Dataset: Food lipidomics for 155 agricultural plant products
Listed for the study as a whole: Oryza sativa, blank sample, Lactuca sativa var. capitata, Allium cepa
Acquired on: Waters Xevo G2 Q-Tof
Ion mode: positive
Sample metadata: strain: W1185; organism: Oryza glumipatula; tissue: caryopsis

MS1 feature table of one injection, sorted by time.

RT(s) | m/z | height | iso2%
58 | 188.960 | 1.5e3 | -
58 | 113.062 | 6.4e2 | -
58 | 169.123 | 9.9e2 | -
58 | 391.282 | 8.2e2 | -
58 | 290.157 | 7.6e2 | -
58 | 271.184 | 1.3e3 | -
58 | 335.223 | 7.0e2 | -
58 | 283.159 | 6.4e2 | -
59 | 123.082 | 1.5e3 | -
59 | 225.112 | 1.0e3 | -
59 | 237.147 | 9.5e2 | -
59 | 165.096 | 6.4e2 | -
59 | 271.162 | 6.2e2 | -
59 | 246.167 | 1.0e3 | -
59 | 295.193 | 8.5e2 | -
59 | 267.161 | 8.0e2 | -
59 | 195.144 | 6.7e2 | -
59 | 228.130 | 6.4e2 | -
59 | 244.154 | 9.9e2 | -
59 | 101.061 | 6.8e2 | -
59 | 302.198 | 9.0e2 | -
59 | 211.099 | 8.6e2 | -
59 | 255.121 | 8.5e2 | -
59 | 297.241 | 6.7e2 | -
59 | 239.171 | 6.4e2 | -
60 | 179.106 | 7.6e2 | -
60 | 271.156 | 7.5e2 | -
60 | 251.158 | 6.6e2 | -
60 | 139.050 | 1.5e3 | -
60 | 190.961 | 1.3e3 | -
60 | 239.130 | 1.2e3 | -
60 | 277.178 | 8.4e2 | -
60 | 253.181 | 7.5e2 | -
60 | 229.145 | 1.3e3 | -
60 | 330.264 | 9.9e2 | -
60 | 141.094 | 8.6e2 | -
60 | 105.953 | 6.7e2 | -
60 | 153.089 | 6.4e2 | -
60 | 151.112 | 6.1e2 | -
61 | 155.108 | 1.3e3 | -
61 | 127.075 | 9.8e2 | -
61 | 237.148 | 9.3e2 | -
61 | 243.128 | 8.6e2 | -
61 | 129.099 | 7.7e2 | -
61 | 391.273 | 6.2e2 | -
61 | 290.267 | 6.0e2 | -
61 | 258.169 | 1.0e3 | -
61 | 213.113 | 9.4e2 | -
61 | 167.067 | 7.0e2 | -
61 | 109.103 | 6.8e2 | -
61 | 209.121 | 6.3e2 | -
61 | 185.117 | 1.1e3 | -
61 | 227.201 | 9.8e2 | -
61 | 255.125 | 7.3e2 | -
61 | 199.095 | 6.4e2 | -
62 | 237.112 | 8.0e2 | -
62 | 267.142 | 7.0e2 | -
62 | 123.121 | 6.8e2 | -
62 | 183.142 | 6.3e2 | -
62 | 294.207 | 1.5e3 | -
62 | 274.164 | 1.2e3 | -
62 | 260.151 | 9.7e2 | -
62 | 213.150 | 1.1e3 | -
62 | 297.245 | 8.4e2 | -
62 | 185.080 | 7.1e2 | -
63 | 253.182 | 7.5e2 | -
63 | 220.117 | 6.8e2 | -
63 | 271.190 | 6.7e2 | -
63 | 391.282 | 6.5e2 | -
63 | 262.166 | 1.0e3 | -
63 | 227.196 | 9.9e2 | -
63 | 285.167 | 9.4e2 | -
63 | 225.147 | 8.5e2 | -
63 | 199.170 | 8.1e2 | -
63 | 195.099 | 7.8e2 | -
63 | 243.164 | 6.9e2 | -
63 | 181.088 | 6.2e2 | -
64 | 269.248 | 1.8e3 | -
64 | 213.115 | 1.0e3 | -
64 | 265.144 | 7.3e2 | -
64 | 239.166 | 6.4e2 | -
64 | 294.205 | 1.5e3 | -
64 | 141.091 | 8.4e2 | -
64 | 267.121 | 7.9e2 | -
64 | 337.238 | 6.8e2 | -
64 | 344.223 | 6.5e2 | -
64 | 221.122 | 6.3e2 | -
64 | 171.151 | 1.5e3 | -
64 | 157.087 | 1.4e3 | -
64 | 295.198 | 9.3e2 | -
64 | 241.137 | 9.2e2 | -
64 | 115.073 | 8.7e2 | -
64 | 271.154 | 8.2e2 | -
64 | 251.190 | 8.3e2 | -
64 | 304.177 | 6.4e2 | -
65 | 251.185 | 1.2e3 | -
65 | 129.101 | 8.1e2 | -
65 | 239.138 | 7.5e2 | -
65 | 294.201 | 1.2e3 | -
65 | 243.116 | 8.4e2 | -
65 | 244.156 | 7.6e2 | -
65 | 169.121 | 7.0e2 | -
65 | 283.153 | 6.8e2 | -
65 | 275.165 | 1.1e3 | -
65 | 215.131 | 9.6e2 | -
65 | 251.129 | 6.6e2 | -
65 | 311.184 | 1.0e3 | -
65 | 267.157 | 8.8e2 | -
65 | 139.077 | 8.2e2 | -
65 | 225.150 | 6.9e2 | -
65 | 225.188 | 5.9e2 | -
66 | 139.074 | 7.6e2 | -
66 | 280.166 | 7.3e2 | -
66 | 229.108 | 7.2e2 | -
66 | 272.148 | 6.6e2 | -
66 | 227.200 | 1.1e3 | -
66 | 213.113 | 1.4e3 | -
66 | 293.213 | 8.5e2 | -
66 | 269.173 | 7.9e2 | -
66 | 193.125 | 7.8e2 | -
66 | 251.125 | 7.0e2 | -
66 | 125.098 | 6.8e2 | -
66 | 221.119 | 6.0e2 | -
66 | 109.104 | 8.1e2 | -
67 | 244.153 | 1.0e3 | -
67 | 262.163 | 1.0e3 | -
67 | 213.152 | 9.5e2 | -
67 | 274.166 | 7.8e2 | -
67 | 181.086 | 7.6e2 | -
67 | 185.122 | 9.7e2 | -
67 | 209.117 | 9.4e2 | -
67 | 300.177 | 6.5e2 | -
67 | 288.178 | 1.3e3 | -
67 | 225.116 | 8.5e2 | -
67 | 255.122 | 8.9e2 | -
67 | 271.158 | 8.9e2 | -
67 | 295.190 | 8.5e2 | -
67 | 255.195 | 8.0e2 | -
67 | 203.110 | 6.4e2 | -
68 | 255.157 | 1.3e3 | -
68 | 274.162 | 7.3e2 | -
68 | 318.194 | 9.9e2 | -
68 | 253.182 | 7.6e2 | -
68 | 297.237 | 6.8e2 | -
68 | 353.261 | 9.6e2 | -
68 | 280.163 | 9.3e2 | -
68 | 141.094 | 7.4e2 | -
68 | 195.127 | 6.1e2 | -
68 | 245.141 | 9.3e2 | -
68 | 223.134 | 8.5e2 | -
68 | 225.112 | 8.1e2 | -
68 | 251.129 | 7.9e2 | -
68 | 253.138 | 7.8e2 | -
68 | 165.088 | 7.8e2 | -
68 | 115.077 | 7.4e2 | -
68 | 311.182 | 6.5e2 | -
68 | 257.140 | 6.1e2 | -
68 | 283.158 | 5.9e2 | -
69 | 205.088 | 1.5e3 | -
69 | 123.081 | 1.6e3 | -
69 | 167.105 | 1.2e3 | -
69 | 113.059 | 9.9e2 | -
69 | 143.105 | 9.3e2 | -
69 | 209.123 | 6.3e2 | -
69 | 165.093 | 6.1e2 | -
69 | 203.087 | 6.0e2 | -
70 | 255.191 | 1.2e3 | -
70 | 201.113 | 9.7e2 | -
70 | 193.124 | 6.4e2 | -
70 | 253.173 | 5.9e2 | -
70 | 211.097 | 1.0e3 | -
70 | 269.138 | 7.5e2 | -
70 | 129.103 | 7.4e2 | -
70 | 155.069 | 7.0e2 | -
70 | 255.127 | 8.8e2 | -
70 | 267.121 | 7.3e2 | -
70 | 199.096 | 7.1e2 | -
70 | 393.259 | 6.3e2 | -
70 | 288.184 | 1.1e3 | -
70 | 213.148 | 1.0e3 | -
70 | 244.149 | 9.9e2 | -
70 | 304.174 | 6.8e2 | -
71 | 134.119 | 6.7e2 | -
71 | 227.202 | 8.4e2 | -
71 | 199.170 | 7.6e2 | -
71 | 221.149 | 6.9e2 | -
71 | 151.097 | 6.7e2 | -
71 | 353.276 | 1.3e3 | -
71 | 225.145 | 1.2e3 | -
71 | 169.125 | 6.5e2 | -
71 | 293.172 | 6.0e2 | -
71 | 201.109 | 1.1e3 | -
71 | 255.120 | 9.6e2 | -
71 | 269.176 | 8.9e2 | -
71 | 167.108 | 8.4e2 | -
72 | 229.146 | 1.5e3 | -
72 | 246.168 | 1.3e3 | -
72 | 239.196 | 7.9e2 | -
72 | 197.154 | 7.8e2 | -
72 | 169.122 | 7.5e2 | -
72 | 311.298 | 7.2e2 | -
72 | 213.144 | 6.2e2 | -
72 | 260.152 | 1.5e3 | -
72 | 278.214 | 1.0e3 | -
72 | 353.270 | 1.7e3 | -
72 | 193.120 | 1.0e3 | -
72 | 215.129 | 7.8e2 | -
72 | 239.167 | 6.9e2 | -
72 | 311.188 | 6.1e2 | -
73 | 255.123 | 1.5e3 | -
73 | 267.157 | 9.8e2 | -
73 | 227.203 | 9.5e2 | -
73 | 239.130 | 9.2e2 | -
73 | 187.099 | 7.9e2 | -
73 | 197.120 | 7.8e2 | -
73 | 181.123 | 7.1e2 | -
73 | 267.114 | 6.3e2 | -
73 | 255.159 | 1.4e3 | -
73 | 244.157 | 8.0e2 | -
73 | 277.213 | 1.7e3 | -
73 | 197.118 | 1.1e3 | -
73 | 209.119 | 8.2e2 | -
73 | 185.083 | 7.9e2 | -
74 | 353.258 | 8.5e2 | -
74 | 317.287 | 6.4e2 | -
74 | 277.217 | 1.8e3 | -
74 | 171.100 | 1.1e3 | -
74 | 195.128 | 9.5e2 | -
74 | 185.079 | 9.0e2 | -
74 | 251.123 | 7.1e2 | -
74 | 295.189 | 6.5e2 | -
74 | 255.164 | 1.1e3 | -
74 | 295.223 | 8.1e2 | -
74 | 253.214 | 6.6e2 | -
75 | 170.129 | 1.6e3 | -
75 | 272.151 | 7.6e2 | -
75 | 246.172 | 1.1e3 | -
75 | 355.280 | 7.2e2 | -
75 | 155.104 | 1.4e3 | -
75 | 139.049 | 1.2e3 | -
75 | 225.113 | 1.2e3 | -
75 | 241.145 | 9.8e2 | -
75 | 129.103 | 9.4e2 | -
75 | 237.188 | 6.3e2 | -
75 | 167.108 | 1.2e3 | -
75 | 271.224 | 7.0e2 | -
76 | 279.229 | 1.6e3 | -
76 | 179.108 | 8.3e2 | -
76 | 251.130 | 7.6e2 | -
76 | 151.099 | 6.1e2 | -
76 | 117.092 | 7.5e2 | -
76 | 269.170 | 6.3e2 | -
76 | 197.158 | 1.2e3 | -
76 | 195.121 | 1.2e3 | -
76 | 239.123 | 8.1e2 | -
76 | 171.149 | 1.1e3 | -
76 | 300.182 | 6.7e2 | -
77 | 253.181 | 8.2e2 | -
77 | 199.178 | 6.9e2 | -
77 | 239.200 | 6.0e2 | -
77 | 195.138 | 1.3e3 | -
77 | 197.153 | 1.0e3 | -
77 | 253.140 | 9.3e2 | -
77 | 199.096 | 8.7e2 | -
77 | 299.273 | 8.1e2 | -
77 | 229.110 | 7.3e2 | -
77 | 187.095 | 1.0e3 | -
77 | 271.154 | 8.9e2 | -
77 | 195.103 | 8.6e2 | -
77 | 246.175 | 7.9e2 | -
77 | 199.132 | 7.7e2 | -
77 | 293.173 | 6.1e2 | -
77 | 279.197 | 6.1e2 | -
78 | 213.112 | 1.1e3 | -
78 | 267.120 | 9.0e2 | -
78 | 151.109 | 7.8e2 | -
78 | 355.284 | 6.0e2 | -
78 | 209.115 | 9.9e2 | -
78 | 269.138 | 9.1e2 | -
78 | 267.142 | 7.9e2 | -
78 | 185.080 | 6.3e2 | -
78 | 197.113 | 6.0e2 | -
78 | 200.204 | 9.8e2 | -
78 | 260.147 | 9.5e2 | -
78 | 391.290 | 7.2e2 | -
78 | 256.162 | 7.0e2 | -
79 | 227.199 | 1.0e3 | -
79 | 301.136 | 7.4e2 | -
79 | 209.081 | 7.0e2 | -
79 | 304.180 | 6.8e2 | -
79 | 285.170 | 6.0e2 | -
79 | 185.119 | 1.6e3 | -
79 | 271.190 | 6.8e2 | -
79 | 155.072 | 6.3e2 | -
80 | 253.142 | 1.1e3 | -
80 | 311.184 | 7.8e2 | -
80 | 614.487 | 7.4e2 | -
80 | 297.241 | 7.2e2 | -
80 | 255.158 | 1.2e3 | -
80 | 171.153 | 7.2e2 | -
80 | 190.951 | 6.3e2 | -
81 | 195.141 | 1.1e3 | -
81 | 227.203 | 7.9e2 | -
81 | 206.090 | 6.7e2 | -
81 | 265.138 | 6.4e2 | -
81 | 276.177 | 6.0e2 | -
82 | 302.199 | 1.4e3 | -
82 | 288.181 | 1.1e3 | -
82 | 277.180 | 8.7e2 | -
82 | 139.072 | 8.5e2 | -
82 | 273.185 | 7.3e2 | -
82 | 255.235 | 7.2e2 | -
82 | 490.289 | 6.5e2 | -
83 | 127.076 | 6.2e2 | -
83 | 119.086 | 6.0e2 | -
83 | 253.146 | 9.6e2 | -
84 | 209.118 | 1.1e3 | -
84 | 171.148 | 1.0e3 | -
84 | 115.073 | 9.9e2 | -
84 | 213.149 | 8.2e2 | -
85 | 291.250 | 1.2e3 | -
85 | 225.109 | 9.9e2 | -
85 | 129.104 | 7.1e2 | -
85 | 183.139 | 6.3e2 | -
86 | 190.958 | 1.3e3 | -
86 | 251.185 | 1.2e3 | -
86 | 291.255 | 1.1e3 | -
86 | 269.138 | 1.1e3 | -
86 | 391.284 | 8.5e2 | -
86 | 353.268 | 8.5e2 | -
86 | 243.123 | 6.6e2 | -
86 | 123.117 | 6.0e2 | -
87 | 167.106 | 1.2e3 | -
87 | 476.279 | 1.5e3 | -
87 | 426.258 | 9.8e2 | -
87 | 237.149 | 7.7e2 | -
87 | 239.159 | 7.7e2 | -
87 | 255.195 | 7.0e2 | -
87 | 227.204 | 1.0e3 | -
87 | 237.184 | 6.4e2 | -
87 | 171.103 | 1.2e3 | -
87 | 211.096 | 1.0e3 | -
87 | 139.047 | 8.3e2 | -
87 | 267.231 | 7.0e2 | -
87 | 225.151 | 6.6e2 | -
88 | 155.107 | 1.6e3 | -
88 | 317.206 | 1.4e3 | -
88 | 247.227 | 1.2e3 | -
88 | 244.155 | 1.2e3 | -
88 | 269.178 | 1.1e3 | -
88 | 305.266 | 7.9e2 | -
88 | 296.230 | 6.7e2 | -
88 | 229.141 | 1.5e3 | -
88 | 147.936 | 1.3e3 | -
88 | 141.091 | 1.1e3 | -
88 | 211.171 | 7.1e2 | -
88 | 297.242 | 7.1e2 | -
88 | 197.154 | 7.0e2 | -
88 | 293.175 | 6.5e2 | -
88 | 188.958 | 1.1e3 | -
88 | 293.211 | 7.9e2 | -
88 | 246.169 | 9.4e2 | -
88 | 241.141 | 8.2e2 | -
88 | 183.137 | 8.0e2 | -
88 | 139.052 | 6.6e2 | -
89 | 494.317 | 1.6e3 | -
89 | 146.981 | 1.6e3 | -
89 | 179.107 | 7.5e2 | -
89 | 318.192 | 6.9e2 | -
90 | 296.225 | 8.6e2 | -
90 | 243.126 | 7.9e2 | -
90 | 257.139 | 6.2e2 | -
90 | 115.073 | 6.1e2 | -
91 | 197.120 | 1.4e3 | -
91 | 229.152 | 8.9e2 | -
91 | 245.136 | 7.0e2 | -
91 | 278.219 | 6.5e2 | -
91 | 193.122 | 6.5e2 | -
91 | 204.125 | 6.0e2 | -
92 | 229.145 | 1.6e3 | -
92 | 167.109 | 1.0e3 | -
92 | 262.164 | 9.0e2 | -
92 | 123.076 | 6.1e2 | -
92 | 255.160 | 1.4e3 | -
92 | 245.149 | 8.4e2 | -
92 | 195.137 | 8.1e2 | -
92 | 257.134 | 7.8e2 | -
92 | 153.093 | 7.6e2 | -
92 | 199.099 | 7.4e2 | -
92 | 275.259 | 6.9e2 | -
92 | 285.165 | 6.5e2 | -
93 | 317.211 | 1.6e3 | -
93 | 255.121 | 1.1e3 | -
93 | 305.247 | 8.8e2 | -
93 | 187.097 | 7.8e2 | -
93 | 173.119 | 6.0e2 | -
93 | 311.293 | 1.4e3 | -
93 | 171.150 | 1.4e3 | -
93 | 109.100 | 6.4e2 | -
94 | 123.081 | 1.3e3 | -
